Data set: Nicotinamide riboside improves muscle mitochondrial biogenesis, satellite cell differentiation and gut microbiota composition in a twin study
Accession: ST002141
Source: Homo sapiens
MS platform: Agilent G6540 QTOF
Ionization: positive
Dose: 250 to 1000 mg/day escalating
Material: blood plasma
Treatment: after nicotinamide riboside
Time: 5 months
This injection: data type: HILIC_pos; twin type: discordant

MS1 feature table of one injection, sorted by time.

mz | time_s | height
168.103 | 38 | 8.3e2
971.494 | 38 | 6.1e2
226.217 | 39 | 1.8e3
178.159 | 39 | 1.6e3
527.434 | 39 | 1.4e3
169.097 | 39 | 1.3e3
199.133 | 39 | 9.1e2
122.055 | 39 | 7.6e2
649.248 | 39 | 6.8e2
956.466 | 39 | 5.8e2
843.610 | 40 | 2.0e3
803.545 | 41 | 8.7e2
166.063 | 42 | 1.2e3
126.091 | 43 | 2.1e3
690.542 | 43 | 1.3e3
89.060 | 43 | 1.2e3
133.086 | 43 | 1.2e3
496.340 | 43 | 8.8e2
396.311 | 43 | 2.1e3
801.591 | 43 | 1.2e3
143.118 | 43 | 7.7e2
850.600 | 43 | 5.3e2
821.613 | 44 | 2.2e3
1482.089 | 44 | 2.1e3
797.530 | 44 | 1.9e3
570.307 | 44 | 1.4e3
826.595 | 44 | 1.4e3
738.542 | 44 | 1.2e3
583.255 | 44 | 7.5e2
100.076 | 44 | 6.3e2
1481.079 | 44 | 6.3e2
237.232 | 44 | 5.6e2
172.133 | 45 | 2.3e3
802.592 | 45 | 2.1e3
599.388 | 45 | 1.8e3
823.635 | 45 | 1.3e3
213.100 | 45 | 1.1e3
821.529 | 45 | 8.5e2
845.528 | 45 | 6.1e2
700.528 | 45 | 1.9e3
